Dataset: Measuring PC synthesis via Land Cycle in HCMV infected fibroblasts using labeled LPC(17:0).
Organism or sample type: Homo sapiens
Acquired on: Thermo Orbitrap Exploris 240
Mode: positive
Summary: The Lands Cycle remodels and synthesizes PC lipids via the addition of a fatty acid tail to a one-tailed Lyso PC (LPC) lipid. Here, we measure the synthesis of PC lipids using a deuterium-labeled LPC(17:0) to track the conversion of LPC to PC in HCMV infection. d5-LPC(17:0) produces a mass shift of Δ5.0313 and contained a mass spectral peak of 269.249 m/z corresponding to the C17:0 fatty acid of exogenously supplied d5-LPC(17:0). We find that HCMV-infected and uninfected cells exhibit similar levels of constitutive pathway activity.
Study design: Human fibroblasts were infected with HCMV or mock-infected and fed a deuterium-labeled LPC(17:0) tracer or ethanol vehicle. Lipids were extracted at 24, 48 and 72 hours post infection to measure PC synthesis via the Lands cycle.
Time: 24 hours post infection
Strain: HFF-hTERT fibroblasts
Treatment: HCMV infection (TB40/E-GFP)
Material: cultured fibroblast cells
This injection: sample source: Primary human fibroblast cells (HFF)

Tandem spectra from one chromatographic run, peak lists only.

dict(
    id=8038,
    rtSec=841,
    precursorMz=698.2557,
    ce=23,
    peak_mz=[95.0121,102.1277,202.0778,221.0851,239.0949,295.1032,369.1226,427.9915,509.4563,537.4872],
    relInt=[251,1000,986,740,647,804,617,296,795,593]
)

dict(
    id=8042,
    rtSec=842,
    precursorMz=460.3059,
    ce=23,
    peak_mz=[81.0150,202.0779,224.2232,236.0082],
    relInt=[218,1000,220,285]
)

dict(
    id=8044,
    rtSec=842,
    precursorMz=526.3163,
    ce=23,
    peak_mz=[133.0854,177.2009,202.0776,317.0345,327.2021,376.7798,421.3905,441.2224,465.0654,507.6842],
    relInt=[222,205,1000,202,443,194,197,975,177,180]
)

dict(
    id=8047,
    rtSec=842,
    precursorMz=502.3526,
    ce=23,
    peak_mz=[67.9748,119.8849,156.0795,184.8920,202.0777,281.0521,299.0620,309.7499,415.0382],
    relInt=[255,304,349,293,1000,323,573,278,531]
)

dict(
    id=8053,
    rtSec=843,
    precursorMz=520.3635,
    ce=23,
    peak_mz=[112.8395,133.1261,175.8572,180.8157,199.9872,202.0781,216.2770,241.0736,290.7395,467.8711],
    relInt=[167,160,189,173,172,1000,171,177,169,175]
)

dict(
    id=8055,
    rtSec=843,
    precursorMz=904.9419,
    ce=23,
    peak_mz=[102.1277,195.1844,202.0777,334.1319,603.5358,604.5391,605.5469,606.5526,692.8552],
    relInt=[812,96,399,78,461,265,1000,171,81]
)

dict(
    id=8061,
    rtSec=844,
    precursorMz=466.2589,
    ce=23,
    peak_mz=[74.0953,80.0165,202.0782,239.7324,280.8451],
    relInt=[174,208,1000,203,184]
)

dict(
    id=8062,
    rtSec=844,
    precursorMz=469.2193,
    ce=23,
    peak_mz=[122.0648,164.0977,191.1691,202.0774,283.3362,323.0493,326.2213,423.2148,430.2735,469.2194],
    relInt=[41,37,32,182,32,37,40,33,37,1000]
)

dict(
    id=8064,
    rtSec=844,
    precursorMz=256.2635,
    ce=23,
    peak_mz=[202.0777,256.2633],
    relInt=[6,1000]
)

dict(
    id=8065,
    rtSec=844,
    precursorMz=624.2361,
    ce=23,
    peak_mz=[87.0421,202.0781,220.9458,295.1035,457.0268,513.2092,573.9038],
    relInt=[234,1000,219,265,245,271,279]
)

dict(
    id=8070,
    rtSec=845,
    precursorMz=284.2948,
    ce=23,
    peak_mz=[202.0777,284.2946],
    relInt=[6,1000]
)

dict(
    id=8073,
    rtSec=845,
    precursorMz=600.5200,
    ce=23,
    peak_mz=[86.8687,202.0781,207.8455,533.4376,545.8449],
    relInt=[268,1000,216,251,285]
)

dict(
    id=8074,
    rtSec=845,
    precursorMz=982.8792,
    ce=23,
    peak_mz=[113.9843,202.0776,240.0434,314.6837,432.9711,467.8039,549.9442,587.6120,637.7754,982.8840],
    relInt=[175,1000,186,187,203,191,193,183,178,886]
)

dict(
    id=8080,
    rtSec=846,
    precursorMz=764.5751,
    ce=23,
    peak_mz=[102.1277,202.0781,302.8496,387.0066,543.3714,607.3901,629.1587,663.4547,697.9422],
    relInt=[1000,198,50,48,53,171,47,197,56]
)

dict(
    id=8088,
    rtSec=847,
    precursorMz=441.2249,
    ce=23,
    peak_mz=[79.9904,108.1231,202.0779,203.0809,259.9279,262.7300,441.2245],
    relInt=[5,5,25,6,5,6,1000]
)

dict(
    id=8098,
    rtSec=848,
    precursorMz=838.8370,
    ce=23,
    peak_mz=[102.1279,144.0921,179.9360,192.9383,202.0786,210.1418,319.8756,539.8538,797.4162],
    relInt=[228,260,232,216,1000,200,215,239,227]
)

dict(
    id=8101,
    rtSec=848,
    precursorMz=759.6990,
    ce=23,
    peak_mz=[299.0617,300.0626,355.0698,391.3556,429.0892,430.0893,503.1071,504.1074,505.1057,759.7008],
    relInt=[352,206,133,145,186,189,151,217,165,1000]
)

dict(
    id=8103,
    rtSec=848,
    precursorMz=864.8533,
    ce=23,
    peak_mz=[102.1276,160.9893,191.0739,202.0782,565.5195,577.5205,603.2336,651.7421,671.0819,862.4579],
    relInt=[1000,217,194,620,252,387,210,217,205,249]
)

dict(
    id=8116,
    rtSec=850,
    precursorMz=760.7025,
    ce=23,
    peak_mz=[184.0732,202.0785,281.0512,299.0615,301.0593,357.0681,430.0898,431.0862,505.1066,760.7070],
    relInt=[690,276,264,536,371,236,240,356,438,1000]
)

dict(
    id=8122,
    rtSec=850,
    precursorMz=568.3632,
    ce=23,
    peak_mz=[137.8545,196.9896,202.0783,324.3206,417.2669,483.2718],
    relInt=[284,285,1000,307,289,834]
)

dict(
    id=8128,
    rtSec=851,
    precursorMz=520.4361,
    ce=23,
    peak_mz=[181.1111,202.0778,220.2360,225.7970,324.3164,348.0841,359.4223,403.2990,483.8806],
    relInt=[271,1000,317,326,286,265,273,333,313]
)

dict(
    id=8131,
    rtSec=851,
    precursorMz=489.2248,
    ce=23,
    peak_mz=[87.0860,159.8003,181.2018,202.0783,377.1879,433.2503,435.4701,477.0826,489.2252],
    relInt=[9,10,9,31,12,13,10,11,1000]
)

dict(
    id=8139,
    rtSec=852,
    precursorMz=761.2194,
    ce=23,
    peak_mz=[184.0735,202.0779,299.0624,300.0630,301.0591,430.0894,432.0874,505.1054,506.1075,761.2140],
    relInt=[1000,614,360,264,294,367,314,372,460,201]
)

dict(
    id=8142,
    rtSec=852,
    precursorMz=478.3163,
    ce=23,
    peak_mz=[53.0538,113.0421,202.0778,203.0817,230.1638,247.7625,343.0348,386.7086,408.0587],
    relInt=[252,269,1000,301,241,250,307,312,258]
)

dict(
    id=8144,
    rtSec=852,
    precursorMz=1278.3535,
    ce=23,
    peak_mz=[202.0780,221.0847,225.0433,239.0953,299.0614,355.0698,356.0715,357.0679,429.0890,430.0896],
    relInt=[554,466,303,459,514,1000,451,254,650,386]
)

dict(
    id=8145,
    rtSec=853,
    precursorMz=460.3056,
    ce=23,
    peak_mz=[53.9745,53.9955,82.9449,89.0154,89.9546,116.1051,202.0779,294.1289,312.7411],
    relInt=[203,217,310,208,218,233,1000,208,242]
)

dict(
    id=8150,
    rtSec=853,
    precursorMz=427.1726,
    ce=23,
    peak_mz=[59.0046,202.0775,427.1726],
    relInt=[17,113,1000]
)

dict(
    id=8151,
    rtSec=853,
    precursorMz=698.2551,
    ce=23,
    peak_mz=[102.1278,202.0782,221.0847,239.0952,295.1031,369.1214,397.3314,481.4254,509.4561,537.4889],
    relInt=[798,1000,470,394,547,558,336,355,417,545]
)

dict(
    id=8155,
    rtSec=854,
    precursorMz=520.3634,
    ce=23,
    peak_mz=[130.0716,146.8814,202.0780,203.1297,224.2293,314.9218,397.7242],
    relInt=[244,196,1000,185,194,192,224]
)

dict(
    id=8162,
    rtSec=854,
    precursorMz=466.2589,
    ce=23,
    peak_mz=[59.9806,62.9484,68.9605,77.0285,188.7954,201.0963,202.0780,402.9662],
    relInt=[219,269,217,243,219,256,1000,238]
)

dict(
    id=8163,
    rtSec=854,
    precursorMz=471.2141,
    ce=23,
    peak_mz=[73.9821,74.0759,126.9910,127.9299,139.9140,202.0776,237.1341,405.3199,412.1089,471.2142],
    relInt=[32,31,26,31,35,166,36,40,36,1000]
)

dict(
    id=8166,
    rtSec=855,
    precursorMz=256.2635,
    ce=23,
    peak_mz=[202.0780,256.2633],
    relInt=[6,1000]
)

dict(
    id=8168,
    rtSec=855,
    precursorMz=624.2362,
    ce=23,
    peak_mz=[173.8594,202.0778,239.0947,295.1031,369.1220,473.2750,595.0447],
    relInt=[155,1000,259,411,366,208,175]
)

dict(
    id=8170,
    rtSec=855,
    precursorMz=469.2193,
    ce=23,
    peak_mz=[65.0798,89.0819,111.8668,116.1517,128.8320,202.0780,298.0725,442.5438,469.2193],
    relInt=[39,44,43,52,37,235,39,39,1000]
)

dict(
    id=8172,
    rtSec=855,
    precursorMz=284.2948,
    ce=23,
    peak_mz=[202.0776,284.2946],
    relInt=[8,1000]
)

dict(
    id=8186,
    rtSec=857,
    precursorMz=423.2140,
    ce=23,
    peak_mz=[76.0532,89.0598,155.1302,202.0775,233.2907,236.2227,276.7704,352.8532,423.2141],
    relInt=[11,23,10,43,12,11,11,12,1000]
)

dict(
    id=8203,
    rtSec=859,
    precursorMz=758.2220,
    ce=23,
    peak_mz=[149.0452,167.0557,239.0950,281.0508,299.0618,355.0698,359.0285,415.0369,429.0883,503.1068],
    relInt=[120,95,239,416,1000,440,432,417,641,555]
)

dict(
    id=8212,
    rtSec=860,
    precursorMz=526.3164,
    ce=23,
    peak_mz=[85.0617,137.9021,202.0777,240.9912,306.8978,310.7654,327.2015,356.3576,441.2253],
    relInt=[178,186,1000,209,235,234,389,186,820]
)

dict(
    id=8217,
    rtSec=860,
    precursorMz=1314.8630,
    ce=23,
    peak_mz=[202.0779,221.0845,225.0429,239.0952,281.0512,299.0615,355.0695,356.0714,429.0891,503.1069],
    relInt=[377,434,209,261,182,502,1000,283,410,159]
)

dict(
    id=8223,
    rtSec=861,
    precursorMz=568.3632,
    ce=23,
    peak_mz=[70.0711,126.8949,173.0954,202.0774,207.8273,412.9980,434.9849,437.1228,470.4265,483.2718],
    relInt=[226,238,213,1000,224,226,217,236,241,561]
)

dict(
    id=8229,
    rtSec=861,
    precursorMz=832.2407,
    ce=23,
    peak_mz=[202.0781,221.0849,239.0958,281.0509,299.0620,355.0700,355.0958,415.0381,429.0895,503.1059],
    relInt=[264,122,123,113,263,1000,83,175,190,96]
)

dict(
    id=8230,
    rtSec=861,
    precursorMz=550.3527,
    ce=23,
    peak_mz=[106.0212,156.8544,174.1391,202.0779,343.3574],
    relInt=[225,236,260,1000,243]
)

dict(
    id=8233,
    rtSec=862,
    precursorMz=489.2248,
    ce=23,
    peak_mz=[202.0774,377.1887,400.9852,433.2492,489.2252],
    relInt=[48,16,15,20,1000]
)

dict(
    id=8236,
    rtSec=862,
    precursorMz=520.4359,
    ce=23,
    peak_mz=[179.1935,184.1895,202.0776,213.0956],
    relInt=[279,250,1000,239]
)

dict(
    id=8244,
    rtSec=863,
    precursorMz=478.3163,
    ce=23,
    peak_mz=[56.1421,61.0835,139.7403,202.0776,253.2619,270.5690,397.4982],
    relInt=[229,272,226,1000,291,261,247]
)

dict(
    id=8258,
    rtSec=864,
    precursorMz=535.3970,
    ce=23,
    peak_mz=[129.1382,202.0776,281.0483,299.0622,340.9103,427.6599,503.1076,535.3965],
    relInt=[12,61,13,26,14,16,16,1000]
)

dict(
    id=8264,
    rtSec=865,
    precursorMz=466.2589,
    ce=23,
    peak_mz=[114.0949,122.0627,168.1268,202.0774],
    relInt=[244,222,222,1000]
)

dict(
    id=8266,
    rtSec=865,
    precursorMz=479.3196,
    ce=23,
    peak_mz=[202.0782,340.0143,386.9050,421.1571],
    relInt=[1000,232,212,211]
)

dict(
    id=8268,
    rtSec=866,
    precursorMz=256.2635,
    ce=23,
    peak_mz=[256.1858,256.2633],
    relInt=[7,1000]
)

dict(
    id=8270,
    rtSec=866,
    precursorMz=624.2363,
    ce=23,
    peak_mz=[169.0812,184.1137,202.0776,295.1024,439.0843],
    relInt=[282,257,1000,363,268]
)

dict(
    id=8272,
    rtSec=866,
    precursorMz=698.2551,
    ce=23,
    peak_mz=[102.1278,202.0780,221.0843,225.0428,239.0940,295.1033,369.1217,481.4259,509.4587,537.4854],
    relInt=[975,1000,513,341,308,637,653,324,776,332]
)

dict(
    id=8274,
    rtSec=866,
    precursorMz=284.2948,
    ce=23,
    peak_mz=[202.0776,284.2946],
    relInt=[12,1000]
)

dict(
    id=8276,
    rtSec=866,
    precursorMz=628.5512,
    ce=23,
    peak_mz=[77.0564,127.0820,161.9213,202.0777,203.0818,395.7958,430.7303],
    relInt=[208,194,195,1000,286,248,206]
)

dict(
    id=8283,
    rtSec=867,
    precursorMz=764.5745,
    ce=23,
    peak_mz=[88.9192,102.1276,202.0783,231.2198,551.3253,607.3923,663.4539],
    relInt=[44,1000,127,44,50,107,206]
)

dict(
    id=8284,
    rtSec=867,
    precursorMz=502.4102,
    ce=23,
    peak_mz=[89.0450,145.8654,202.0777,221.1369,239.2733,281.0513,299.0617,359.0280,415.0370],
    relInt=[200,196,1000,203,166,179,492,241,272]
)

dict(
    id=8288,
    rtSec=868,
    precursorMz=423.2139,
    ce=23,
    peak_mz=[51.9601,89.0596,143.9881,202.0778,232.9249,335.7064,394.4156,423.2139],
    relInt=[12,14,11,56,11,11,10,1000]
)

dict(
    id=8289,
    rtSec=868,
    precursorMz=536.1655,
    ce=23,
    peak_mz=[202.0775,229.1560,281.0524,299.0621,415.0373,503.1068],
    relInt=[1000,199,252,809,268,310]
)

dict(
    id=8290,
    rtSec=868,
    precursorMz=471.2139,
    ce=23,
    peak_mz=[67.9079,73.0163,107.9873,196.0748,202.0775,203.0824,471.2140],
    relInt=[25,27,27,28,127,29,1000]
)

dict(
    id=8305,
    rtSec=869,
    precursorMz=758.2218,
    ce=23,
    peak_mz=[167.0558,221.0839,281.0509,299.0620,341.0182,355.0702,359.0280,415.0367,429.0887,503.1073],
    relInt=[162,178,439,1000,158,516,298,434,709,552]
)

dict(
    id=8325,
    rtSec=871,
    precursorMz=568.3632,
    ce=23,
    peak_mz=[61.0453,109.8685,110.9142,152.8247,193.1729,202.0780,244.0539,444.4826,483.2719],
    relInt=[173,158,167,164,185,1000,162,189,589]
)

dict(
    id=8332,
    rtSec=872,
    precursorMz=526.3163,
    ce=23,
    peak_mz=[66.9669,89.0598,124.1336,191.0498,202.0779,204.7628,305.3521,327.2018,441.2250],
    relInt=[205,378,179,204,845,181,174,454,1000]
)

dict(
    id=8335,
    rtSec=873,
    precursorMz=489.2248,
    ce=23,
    peak_mz=[111.9230,112.0875,113.9249,173.8287,202.0777,233.2484,348.3421,377.1868,433.2507,489.2249],
    relInt=[10,9,9,8,37,9,8,16,16,1000]
)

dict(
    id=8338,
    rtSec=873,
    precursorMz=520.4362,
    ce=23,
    peak_mz=[202.0781,405.2400,449.0125],
    relInt=[1000,230,202]
)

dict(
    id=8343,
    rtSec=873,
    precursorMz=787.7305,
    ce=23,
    peak_mz=[184.0737,202.0782,203.0832,209.9476,419.3867,470.9633,568.7702,621.5755,715.6376,787.7307],
    relInt=[94,233,64,57,278,61,55,60,68,1000]
)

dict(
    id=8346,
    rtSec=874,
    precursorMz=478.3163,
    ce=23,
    peak_mz=[202.0777,206.2396,282.2830,355.8146,429.2936,454.9482],
    relInt=[1000,188,170,193,223,204]
)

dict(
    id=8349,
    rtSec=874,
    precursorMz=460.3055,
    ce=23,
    peak_mz=[62.6235,63.9040,182.7550,202.0780,203.0796,234.6300,293.5547],
    relInt=[232,228,258,1000,237,232,257]
)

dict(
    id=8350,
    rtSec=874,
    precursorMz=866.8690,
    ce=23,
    peak_mz=[97.1202,102.1277,105.8669,202.0775,344.3391,363.7372,442.1823,580.5383],
    relInt=[188,288,224,1000,257,212,216,697]
)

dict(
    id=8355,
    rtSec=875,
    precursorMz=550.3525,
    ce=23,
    peak_mz=[164.1005,201.9965,202.0779,476.3851],
    relInt=[203,211,1000,223]
)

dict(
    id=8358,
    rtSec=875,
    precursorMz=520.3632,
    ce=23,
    peak_mz=[71.0964,74.0174,88.9524,163.8617,202.0776,219.8204,276.3232,282.1663,351.4028],
    relInt=[203,237,203,222,1000,215,224,190,243]
)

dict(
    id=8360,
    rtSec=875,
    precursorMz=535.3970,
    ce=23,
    peak_mz=[202.0780,281.0518,299.0616,328.1120,467.2232,518.9156,535.3966],
    relInt=[56,15,20,12,12,14,1000]
)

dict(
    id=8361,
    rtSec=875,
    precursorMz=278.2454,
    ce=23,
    peak_mz=[73.8793,149.0235,182.8923,202.0779,228.0680,246.7266,278.2454],
    relInt=[169,324,155,602,152,160,1000]
)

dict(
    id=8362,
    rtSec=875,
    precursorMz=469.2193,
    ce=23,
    peak_mz=[58.9468,63.0238,66.9137,79.9938,145.0704,154.1222,202.0778,290.8795,362.8671,469.2193],
    relInt=[35,32,35,34,34,31,111,40,36,1000]
)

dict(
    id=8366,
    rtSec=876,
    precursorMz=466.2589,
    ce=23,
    peak_mz=[61.9118,79.9634,202.0775,203.0825,336.7119,370.2574],
    relInt=[170,181,1000,163,171,189]
)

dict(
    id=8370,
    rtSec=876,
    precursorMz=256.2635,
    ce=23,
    peak_mz=[256.2634],
    relInt=[1000]
)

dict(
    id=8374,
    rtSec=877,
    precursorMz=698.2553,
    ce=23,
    peak_mz=[102.1277,142.8122,202.0773,221.0847,239.0947,295.1031,369.1226,377.3562,509.4601,537.4880],
    relInt=[827,221,1000,320,359,361,418,225,454,238]
)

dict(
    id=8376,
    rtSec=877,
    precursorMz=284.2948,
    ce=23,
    peak_mz=[202.0776,284.2946],
    relInt=[8,1000]
)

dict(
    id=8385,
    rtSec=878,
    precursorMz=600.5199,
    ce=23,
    peak_mz=[89.0600,202.0778,250.1896,442.1320,466.2725,556.5491,590.9294],
    relInt=[350,1000,278,275,284,379,305]
)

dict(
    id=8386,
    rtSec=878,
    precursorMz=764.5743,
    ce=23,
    peak_mz=[102.1277,134.9841,184.0742,202.0783,238.2073,551.3293,607.3922,663.4548],
    relInt=[1000,55,56,155,54,51,161,221]
)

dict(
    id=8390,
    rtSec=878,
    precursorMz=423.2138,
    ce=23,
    peak_mz=[89.0597,202.0775,303.9851,308.8180,423.2141],
    relInt=[24,66,11,10,1000]
)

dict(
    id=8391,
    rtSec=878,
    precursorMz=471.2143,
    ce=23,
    peak_mz=[128.0986,202.0775,237.1342,275.1964,281.2997,315.3618,362.9631,471.2145],
    relInt=[29,105,43,32,31,31,33,1000]
)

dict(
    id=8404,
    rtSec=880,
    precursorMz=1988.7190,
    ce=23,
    peak_mz=[152.1282,202.0778,233.8530,264.1222,365.3828,487.2589,799.2003,901.7111,987.7690,1226.4581],
    relInt=[210,1000,206,238,207,225,208,222,238,226]
)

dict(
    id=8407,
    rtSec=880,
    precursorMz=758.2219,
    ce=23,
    peak_mz=[202.0782,221.0840,239.0950,281.0510,299.0618,355.0700,359.0286,415.0369,429.0887,503.1079],
    relInt=[136,157,167,374,1000,379,246,393,581,528]
)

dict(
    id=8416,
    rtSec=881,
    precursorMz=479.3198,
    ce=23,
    peak_mz=[56.8716,72.2202,73.3541,87.4278,88.3526,104.4676,105.2960,148.2917,202.0778,363.3981],
    relInt=[266,229,277,241,226,227,251,235,1000,242]
)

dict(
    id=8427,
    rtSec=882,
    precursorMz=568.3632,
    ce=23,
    peak_mz=[77.9763,78.9345,107.9669,128.8416,169.9803,181.1785,194.1310,202.0783,291.0928,483.2696],
    relInt=[207,195,213,207,233,187,218,1000,222,588]
)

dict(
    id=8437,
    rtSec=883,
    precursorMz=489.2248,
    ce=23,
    peak_mz=[52.8936,100.0470,152.1440,156.8522,202.0779,377.1862,418.9970,433.2518,467.4047,489.2252],
    relInt=[8,8,8,8,53,17,11,14,8,1000]
)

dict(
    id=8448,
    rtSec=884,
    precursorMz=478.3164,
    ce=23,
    peak_mz=[59.4486,60.7628,64.1599,76.5513,202.0776,222.4860,298.4247,402.6022],
    relInt=[166,182,174,172,1000,199,163,181]
)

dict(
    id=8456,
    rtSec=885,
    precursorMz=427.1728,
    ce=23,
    peak_mz=[55.0142,89.0823,202.0770,237.8175,248.8690,304.7439,316.0762,402.0396,427.1725],
    relInt=[16,20,86,17,17,16,18,18,1000]
)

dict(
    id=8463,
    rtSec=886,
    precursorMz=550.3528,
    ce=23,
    peak_mz=[76.9992,84.0294,202.0778,212.0529,247.0968,273.2566,294.7091,486.2401,521.5814],
    relInt=[167,183,1000,190,176,193,186,170,172]
)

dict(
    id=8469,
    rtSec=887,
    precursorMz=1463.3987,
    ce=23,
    peak_mz=[202.0782,221.0851,225.0436,239.0953,295.1036,299.0613,355.0704,356.0699,429.0895,430.0909],
    relInt=[336,502,249,232,267,325,1000,429,553,282]
)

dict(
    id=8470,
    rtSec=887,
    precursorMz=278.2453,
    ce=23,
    peak_mz=[119.9964,149.0233,156.8970,175.0894,179.8449,202.0776,278.2450],
    relInt=[127,274,167,128,129,538,1000]
)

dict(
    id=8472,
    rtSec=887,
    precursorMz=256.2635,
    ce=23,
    peak_mz=[256.2633],
    relInt=[1000]
)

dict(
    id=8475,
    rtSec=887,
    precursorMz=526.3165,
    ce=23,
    peak_mz=[202.0780,214.1020,317.3081,327.2023,441.2231,506.0792],
    relInt=[774,242,218,427,1000,220]
)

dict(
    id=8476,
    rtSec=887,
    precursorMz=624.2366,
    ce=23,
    peak_mz=[77.8767,134.9951,155.8798,186.7826,191.9570,202.0780,295.1023,576.8239],
    relInt=[201,198,199,228,212,1000,299,233]
)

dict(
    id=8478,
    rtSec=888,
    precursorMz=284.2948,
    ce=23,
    peak_mz=[202.0780,284.2947],
    relInt=[6,1000]
)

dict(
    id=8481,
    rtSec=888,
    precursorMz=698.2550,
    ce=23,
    peak_mz=[102.1277,202.0780,221.0846,295.1032,345.6758,369.1230,397.3324,481.4248,509.4568,537.4891],
    relInt=[1000,674,322,660,218,548,215,241,422,312]
)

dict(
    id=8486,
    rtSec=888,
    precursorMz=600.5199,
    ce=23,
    peak_mz=[89.0601,174.8753,198.1718,201.8219,202.0778,391.7707,523.1088],
    relInt=[432,283,282,284,1000,325,287]
)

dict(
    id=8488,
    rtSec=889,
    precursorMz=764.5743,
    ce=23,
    peak_mz=[85.1013,102.1277,202.0778,322.3032,357.3117,566.9177,593.2703,607.3925,663.4537],
    relInt=[50,1000,234,46,50,52,55,148,196]
)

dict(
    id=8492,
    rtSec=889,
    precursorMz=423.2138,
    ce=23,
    peak_mz=[82.0724,89.0597,107.9231,202.0776,210.1243,423.2141],
    relInt=[9,24,12,50,11,1000]
)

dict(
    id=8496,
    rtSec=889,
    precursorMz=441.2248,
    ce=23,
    peak_mz=[202.0774,441.2247],
    relInt=[19,1000]
)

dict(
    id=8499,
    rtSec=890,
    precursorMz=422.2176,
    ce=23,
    peak_mz=[53.0633,170.0847,202.0777,274.2610,386.3167,406.8178],
    relInt=[157,181,1000,193,163,156]
)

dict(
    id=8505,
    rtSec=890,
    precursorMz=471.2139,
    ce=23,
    peak_mz=[59.9584,104.8764,109.0963,143.8968,202.0775,225.2852,237.1334,405.3196,471.2141],
    relInt=[33,31,36,30,136,29,50,53,1000]
)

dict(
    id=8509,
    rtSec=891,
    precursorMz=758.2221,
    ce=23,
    peak_mz=[202.0778,221.0842,239.0945,281.0504,299.0616,355.0697,359.0280,415.0374,429.0890,503.1073],
    relInt=[154,173,194,369,1000,396,309,389,629,604]
)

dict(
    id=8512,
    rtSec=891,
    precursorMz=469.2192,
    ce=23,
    peak_mz=[60.0779,78.0333,79.0800,109.1240,129.9576,157.1620,202.0773,239.8797,469.2196],
    relInt=[30,29,26,25,31,33,141,34,1000]
)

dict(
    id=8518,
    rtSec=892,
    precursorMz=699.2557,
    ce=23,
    peak_mz=[102.1277,202.0780,239.0952,370.1267,397.3318,509.4570,537.4888,579.5318,601.5173,646.6734],
    relInt=[1000,650,159,191,214,432,240,325,468,145]
)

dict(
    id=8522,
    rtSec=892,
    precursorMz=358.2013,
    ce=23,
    peak_mz=[202.0778,358.2008],
    relInt=[1000,748]
)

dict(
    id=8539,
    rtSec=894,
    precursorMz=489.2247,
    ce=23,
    peak_mz=[55.0729,61.0688,183.9040,202.0779,377.1871,418.9946,433.2508,443.3876,467.4420,489.2250],
    relInt=[8,9,8,31,16,11,19,9,8,1000]
)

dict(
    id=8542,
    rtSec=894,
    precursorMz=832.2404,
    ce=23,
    peak_mz=[149.0452,202.0776,221.0851,239.0953,281.0515,299.0618,355.0699,359.0283,415.0387,429.0890],
    relInt=[75,259,165,123,113,285,1000,67,163,116]
)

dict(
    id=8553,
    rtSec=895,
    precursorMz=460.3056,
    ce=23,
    peak_mz=[94.1186,145.1683,202.0777,230.0032,246.8593],
    relInt=[163,153,1000,191,195]
)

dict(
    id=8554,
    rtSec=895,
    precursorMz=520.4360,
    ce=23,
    peak_mz=[77.9162,77.9328,154.0144,202.0779,203.0815,209.8227],
    relInt=[300,291,281,1000,428,336]
)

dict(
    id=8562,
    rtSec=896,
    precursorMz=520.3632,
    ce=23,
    peak_mz=[91.8622,202.0779,203.0823,231.7933,331.9125],
    relInt=[216,1000,360,222,228]
)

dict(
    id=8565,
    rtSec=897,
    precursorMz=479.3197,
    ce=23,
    peak_mz=[55.0854,64.9775,72.0380,94.0858,202.0778,363.0125,421.1578,450.4858],
    relInt=[276,311,277,245,1000,271,390,261]
)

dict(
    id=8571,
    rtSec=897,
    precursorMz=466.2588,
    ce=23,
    peak_mz=[62.0761,101.8576,202.0777,268.8640],
    relInt=[207,240,1000,224]
)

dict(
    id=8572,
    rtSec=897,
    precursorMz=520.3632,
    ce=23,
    peak_mz=[62.2481,63.7338,66.2091,96.7626,146.2238,202.0774,267.5507,301.1013,419.6422,479.8296],
    relInt=[192,215,209,197,187,1000,178,200,195,175]
)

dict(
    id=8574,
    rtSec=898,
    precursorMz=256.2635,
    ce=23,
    peak_mz=[256.1863,256.2633],
    relInt=[8,1000]
)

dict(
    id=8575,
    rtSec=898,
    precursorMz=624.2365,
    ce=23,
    peak_mz=[81.9961,120.9042,202.0779,290.1348,462.4623],
    relInt=[320,233,1000,307,255]
)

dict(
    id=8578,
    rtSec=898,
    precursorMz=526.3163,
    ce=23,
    peak_mz=[202.0777,211.0614,225.9424,327.2010,401.8693,441.2243],
    relInt=[803,179,148,312,162,1000]
)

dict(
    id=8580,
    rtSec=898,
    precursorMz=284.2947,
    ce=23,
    peak_mz=[202.0779,284.2946],
    relInt=[7,1000]
)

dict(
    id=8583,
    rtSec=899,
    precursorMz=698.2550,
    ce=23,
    peak_mz=[102.1276,118.9605,183.9427,202.0783,221.0848,295.1033,369.1228,397.3300,481.4261,509.4568],
    relInt=[1000,173,196,667,236,383,272,244,201,269]
)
